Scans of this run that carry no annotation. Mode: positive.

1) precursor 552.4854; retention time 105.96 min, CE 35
| mz | norm. int. |
| ----- | ----- |
| 327.246 | 27 |
| 420.100 | 23 |
| 461.519 | 31 |
| 462.170 | 20 |
| 483.903 | 39 |
| 491.770 | 23 |
| 507.881 | 63 |
| 509.365 | 45 |
| 510.164 | 43 |
| 516.384 | 45 |
| 529.926 | 38 |
| 532.536 | 32 |
| 537.957 | 29 |
| 543.730 | 100 |

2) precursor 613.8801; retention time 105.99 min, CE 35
| mz | norm. int. |
| ----- | ----- |
| 502.372 | 32 |
| 538.030 | 100 |
| 556.080 | 32 |
| 568.356 | 54 |
| 573.381 | 43 |
| 576.225 | 85 |
| 584.308 | 47 |
| 592.980 | 44 |
| 596.278 | 54 |
| 604.327 | 100 |

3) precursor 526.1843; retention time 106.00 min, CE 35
| mz | norm. int. |
| ----- | ----- |
| 263.126 | 20 |
| 398.723 | 20 |
| 463.989 | 29 |
| 465.972 | 26 |
| 467.852 | 22 |
| 469.680 | 22 |
| 497.810 | 20 |
| 506.008 | 62 |
| 507.800 | 100 |
| 508.504 | 35 |
| 509.224 | 39 |
| 510.938 | 45 |
| 515.192 | 20 |
| 516.663 | 49 |

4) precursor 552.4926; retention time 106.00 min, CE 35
| mz | norm. int. |
| ----- | ----- |
| 452.677 | 28 |
| 467.051 | 23 |
| 480.950 | 62 |
| 482.507 | 30 |
| 483.670 | 29 |
| 505.818 | 30 |
| 523.857 | 33 |
| 524.862 | 26 |
| 531.545 | 25 |
| 534.502 | 100 |
| 536.858 | 74 |
| 537.997 | 45 |
| 543.039 | 52 |
| 543.905 | 30 |

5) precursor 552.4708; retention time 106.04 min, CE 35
| mz | norm. int. |
| ----- | ----- |
| 385.398 | 10 |
| 447.961 | 17 |
| 459.810 | 11 |
| 477.004 | 11 |
| 477.751 | 8 |
| 490.872 | 11 |
| 507.927 | 100 |
| 516.380 | 24 |
| 531.941 | 28 |
| 534.303 | 17 |
| 535.271 | 20 |
| 537.055 | 20 |
| 540.138 | 22 |
| 544.429 | 19 |

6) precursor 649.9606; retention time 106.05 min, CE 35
| mz | norm. int. |
| ----- | ----- |
| 457.082 | 36 |
| 552.237 | 39 |
| 561.276 | 41 |
| 575.219 | 30 |
| 588.335 | 16 |
| 591.005 | 36 |
| 593.839 | 33 |
| 607.867 | 24 |
| 619.731 | 30 |
| 620.609 | 100 |
| 625.912 | 36 |
| 631.602 | 36 |
| 632.887 | 47 |

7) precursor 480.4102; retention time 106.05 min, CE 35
| mz | norm. int. |
| ----- | ----- |
| 318.908 | 35 |
| 389.980 | 48 |
| 417.872 | 37 |
| 421.021 | 28 |
| 421.888 | 36 |
| 433.923 | 22 |
| 434.864 | 24 |
| 436.074 | 41 |
| 437.676 | 39 |
| 446.991 | 20 |
| 459.758 | 29 |
| 461.819 | 58 |
| 462.951 | 100 |
| 470.914 | 87 |

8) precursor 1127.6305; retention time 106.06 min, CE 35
| mz | norm. int. |
| ----- | ----- |
| 1045.223 | 82 |
| 1081.582 | 100 |

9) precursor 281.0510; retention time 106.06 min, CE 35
| mz | norm. int. |
| ----- | ----- |
| 249.038 | 4 |
| 262.923 | 6 |
| 265.032 | 100 |

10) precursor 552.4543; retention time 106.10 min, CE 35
| mz | norm. int. |
| ----- | ----- |
| 357.100 | 35 |
| 464.098 | 32 |
| 464.735 | 27 |
| 477.852 | 46 |
| 500.843 | 49 |
| 508.967 | 54 |
| 510.025 | 38 |
| 511.788 | 43 |
| 520.198 | 51 |
| 529.092 | 86 |
| 532.557 | 29 |
| 533.996 | 100 |
| 534.971 | 40 |
| 537.056 | 35 |

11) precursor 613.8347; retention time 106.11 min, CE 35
| mz | norm. int. |
| ----- | ----- |
| 279.090 | 20 |
| 449.656 | 19 |
| 454.205 | 13 |
| 480.021 | 24 |
| 565.782 | 15 |
| 572.920 | 9 |
| 575.416 | 13 |
| 577.956 | 21 |
| 590.543 | 35 |
| 596.435 | 21 |
| 600.743 | 23 |
| 604.451 | 100 |
| 607.494 | 30 |

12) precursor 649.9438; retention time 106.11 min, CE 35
| mz | norm. int. |
| ----- | ----- |
| 606.149 | 72 |
| 608.865 | 100 |
| 631.045 | 78 |
| 643.820 | 72 |

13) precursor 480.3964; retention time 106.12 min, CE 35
| mz | norm. int. |
| ----- | ----- |
| 240.966 | 45 |
| 360.223 | 33 |
| 389.976 | 38 |
| 423.724 | 29 |
| 434.966 | 57 |
| 435.661 | 33 |
| 438.752 | 27 |
| 452.836 | 56 |
| 459.360 | 33 |
| 462.161 | 33 |
| 466.455 | 24 |
| 471.425 | 100 |

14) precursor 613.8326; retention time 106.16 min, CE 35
| mz | norm. int. |
| ----- | ----- |
| 352.105 | 100 |
| 581.238 | 73 |
| 604.622 | 57 |

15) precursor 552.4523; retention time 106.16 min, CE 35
| mz | norm. int. |
| ----- | ----- |
| 378.201 | 25 |
| 418.025 | 27 |
| 454.219 | 40 |
| 493.367 | 44 |
| 519.301 | 99 |
| 523.903 | 40 |
| 531.935 | 91 |
| 534.956 | 52 |
| 543.384 | 100 |
| 544.281 | 25 |

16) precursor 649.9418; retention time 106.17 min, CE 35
| mz | norm. int. |
| ----- | ----- |
| 559.119 | 100 |
| 606.939 | 68 |
| 627.286 | 100 |
| 640.331 | 58 |

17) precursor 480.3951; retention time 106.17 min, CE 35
| mz | norm. int. |
| ----- | ----- |
| 215.975 | 43 |
| 375.851 | 43 |
| 377.203 | 30 |
| 393.135 | 30 |
| 421.319 | 100 |
| 427.667 | 57 |
| 447.143 | 27 |
| 475.468 | 22 |

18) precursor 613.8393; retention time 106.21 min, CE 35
| mz | norm. int. |
| ----- | ----- |
| 332.884 | 40 |
| 445.227 | 33 |
| 465.247 | 60 |
| 491.982 | 56 |
| 570.132 | 33 |
| 584.331 | 100 |
| 591.818 | 91 |
| 595.932 | 48 |
| 604.939 | 75 |

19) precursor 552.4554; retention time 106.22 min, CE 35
| mz | norm. int. |
| ----- | ----- |
| 408.849 | 40 |
| 446.010 | 73 |
| 450.985 | 100 |
| 463.898 | 52 |
| 470.130 | 24 |
| 478.936 | 35 |
| 506.082 | 46 |
| 510.974 | 32 |
| 524.848 | 24 |
| 543.143 | 98 |

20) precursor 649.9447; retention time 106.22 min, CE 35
| mz | norm. int. |
| ----- | ----- |
| 237.114 | 30 |
| 301.310 | 22 |
| 412.962 | 38 |
| 487.552 | 32 |
| 543.907 | 18 |
| 604.267 | 36 |
| 608.003 | 32 |
| 609.345 | 77 |
| 614.788 | 28 |
| 620.822 | 100 |

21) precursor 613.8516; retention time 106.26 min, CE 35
| mz | norm. int. |
| ----- | ----- |
| 571.698 | 100 |
| 585.699 | 100 |

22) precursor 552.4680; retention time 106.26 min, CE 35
| mz | norm. int. |
| ----- | ----- |
| 405.894 | 40 |
| 463.074 | 81 |
| 478.346 | 28 |
| 490.430 | 28 |
| 501.757 | 28 |
| 506.436 | 26 |
| 511.045 | 82 |
| 524.961 | 68 |
| 537.944 | 36 |
| 539.075 | 100 |

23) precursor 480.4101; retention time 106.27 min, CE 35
| mz | norm. int. |
| ----- | ----- |
| 279.032 | 32 |
| 290.177 | 39 |
| 389.922 | 59 |
| 402.142 | 58 |
| 410.424 | 39 |
| 417.723 | 32 |
| 422.729 | 36 |
| 424.007 | 93 |
| 436.126 | 91 |
| 438.945 | 52 |
| 457.931 | 68 |
| 461.769 | 100 |
| 462.949 | 95 |
| 472.179 | 45 |

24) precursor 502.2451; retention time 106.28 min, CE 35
| mz | norm. int. |
| ----- | ----- |
| 458.428 | 37 |
| 460.899 | 93 |
| 465.761 | 51 |
| 472.521 | 41 |
| 473.553 | 100 |
| 476.584 | 55 |
| 478.694 | 62 |
| 487.283 | 44 |
| 493.148 | 62 |
| 493.790 | 65 |

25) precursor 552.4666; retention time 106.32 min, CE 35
| mz | norm. int. |
| ----- | ----- |
| 417.705 | 32 |
| 463.131 | 35 |
| 508.081 | 100 |
| 533.825 | 20 |
| 538.171 | 25 |
| 543.315 | 64 |

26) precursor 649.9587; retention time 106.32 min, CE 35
| mz | norm. int. |
| ----- | ----- |
| 611.454 | 100 |

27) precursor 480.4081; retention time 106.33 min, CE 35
| mz | norm. int. |
| ----- | ----- |
| 294.281 | 28 |
| 363.982 | 28 |
| 419.760 | 26 |
| 437.749 | 74 |
| 439.071 | 26 |
| 454.008 | 46 |
| 462.431 | 100 |
| 465.773 | 29 |
| 472.271 | 35 |

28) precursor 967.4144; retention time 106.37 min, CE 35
| mz | norm. int. |
| ----- | ----- |
| 770.400 | 82 |
| 833.864 | 71 |
| 898.574 | 50 |
| 922.768 | 100 |

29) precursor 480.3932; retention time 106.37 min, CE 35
| mz | norm. int. |
| ----- | ----- |
| 389.871 | 89 |
| 435.487 | 81 |
| 449.783 | 100 |
| 462.705 | 42 |
| 468.951 | 90 |
| 471.530 | 66 |

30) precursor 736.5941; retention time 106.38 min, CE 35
| mz | norm. int. |
| ----- | ----- |
| 614.835 | 100 |
| 636.822 | 28 |
| 646.848 | 29 |
| 672.691 | 29 |
| 707.672 | 78 |
| 710.754 | 49 |
| 713.827 | 52 |

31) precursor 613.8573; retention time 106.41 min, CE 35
| mz | norm. int. |
| ----- | ----- |
| 493.098 | 100 |
| 509.684 | 72 |
| 531.377 | 83 |

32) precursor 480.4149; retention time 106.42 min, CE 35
| mz | norm. int. |
| ----- | ----- |
| 318.940 | 35 |
| 321.749 | 53 |
| 389.700 | 60 |
| 420.919 | 75 |
| 457.510 | 42 |
| 461.905 | 100 |
| 462.952 | 53 |
| 465.903 | 69 |
| 469.815 | 43 |

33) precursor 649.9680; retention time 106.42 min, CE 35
| mz | norm. int. |
| ----- | ----- |
| 627.913 | 100 |

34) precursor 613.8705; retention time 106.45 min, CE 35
| mz | norm. int. |
| ----- | ----- |
| 465.559 | 100 |

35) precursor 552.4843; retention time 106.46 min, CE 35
| mz | norm. int. |
| ----- | ----- |
| 432.131 | 63 |
| 524.791 | 92 |
| 534.515 | 100 |
| 539.950 | 100 |

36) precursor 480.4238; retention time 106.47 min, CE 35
| mz | norm. int. |
| ----- | ----- |
| 377.037 | 73 |
| 422.241 | 100 |
| 438.889 | 62 |
| 452.885 | 78 |
| 461.887 | 100 |
| 471.516 | 73 |

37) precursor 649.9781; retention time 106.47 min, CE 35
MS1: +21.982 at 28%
| mz | norm. int. |
| ----- | ----- |
| 575.411 | 100 |
| 589.743 | 69 |
| 632.021 | 51 |

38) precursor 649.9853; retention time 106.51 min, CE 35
| mz | norm. int. |
| ----- | ----- |
| 606.760 | 100 |

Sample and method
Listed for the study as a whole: Petroselinum crispum, blank sample
Acquired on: LTQ-FT (Thermo Fisher Scientific)
Sample: organism: Petroselinum crispum; tissue: shoot; treatment: cultivation shelf grown, 15N labeled; cultivar: Paramount
Data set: LC-MS analysis of parsley
Accession: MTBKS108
